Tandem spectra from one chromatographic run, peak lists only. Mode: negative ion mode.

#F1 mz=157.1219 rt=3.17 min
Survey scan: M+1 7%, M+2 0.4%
65.0132 1
69.8979 1
69.9246 1
74.8999 1
84.8738 2
115.0286 1
130.0398 2
157.1221 100

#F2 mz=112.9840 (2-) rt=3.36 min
62.2767 1
62.5890 1
68.9944 100
69.9252 1
78.3922 2
84.7649 1
112.9844 2

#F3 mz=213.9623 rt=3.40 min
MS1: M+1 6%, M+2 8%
57.9744 23
69.8988 1
69.9261 1
99.0421 1
134.0055 56
134.0564 1
150.0007 8
213.9625 100

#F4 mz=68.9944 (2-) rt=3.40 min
56.7700 3
60.7281 4
61.5158 4
62.0336 3
62.2766 5
62.7945 3
63.2755 4
64.0008 3
68.9944 100
78.3943 5
84.7659 5
87.2977 3
88.4939 3
88.4997 4

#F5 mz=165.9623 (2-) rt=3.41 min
57.9744 100
59.3226 1
60.5982 1
62.1845 2
62.7582 1
63.6942 1
64.6826 1
68.5652 1
78.3941 2
88.4997 2
90.5223 1
91.6436 1
134.0047 2
165.9621 4

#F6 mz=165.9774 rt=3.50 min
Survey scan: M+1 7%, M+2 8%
57.9744 26
63.9434 1
102.0335 2
134.0056 21
165.9776 100

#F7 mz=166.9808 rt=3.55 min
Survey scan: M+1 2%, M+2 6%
57.9744 13
58.9738 1
58.9777 2
60.9218 1
63.9434 1
69.9228 1
84.8744 1
103.0369 1
134.0058 2
135.0092 16
166.9808 100

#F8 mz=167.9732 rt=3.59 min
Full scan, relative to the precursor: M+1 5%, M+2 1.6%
57.9744 9
59.9702 8
65.9391 1
102.0334 2
134.0056 10
136.0014 9
146.0231 1
167.9733 100

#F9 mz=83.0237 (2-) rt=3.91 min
51.5937 6
57.1709 4
59.2744 5
59.9575 4
62.2783 5
63.0020 6
63.8327 6
69.9246 7
78.3936 7
83.0238 100
84.7680 7

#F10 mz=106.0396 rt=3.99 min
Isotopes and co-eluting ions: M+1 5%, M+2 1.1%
52.0828 1
64.0180 20
65.0132 24
69.9238 1
79.0291 1
106.0397 100

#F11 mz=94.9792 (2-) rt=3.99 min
61.2503 1
62.1853 1
62.2791 2
64.8995 1
68.0130 1
69.9229 1
76.9687 78
78.3611 1
78.3917 3
82.9804 1
84.7678 2
88.4983 2
94.9793 100
100.6926 1

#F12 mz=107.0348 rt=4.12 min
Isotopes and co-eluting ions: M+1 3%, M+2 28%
64.0055 1
65.0132 100
66.0084 11
107.0350 68

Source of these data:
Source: Mus musculus
Instrument: Thermo Q Exactive Orbitrap
Run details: strain: C57BL/6J; time: postnatal day 17; material: retina; treatment: vehicle (PBS); health: oxygen-induced retinopathy; chromatography: HILIC; SeQuant ZIC-pHILIC (150 x 2.1mm, 5um)
Dataset: Exogenous L-serine supply protects against retinopathy of prematurity in a murine model
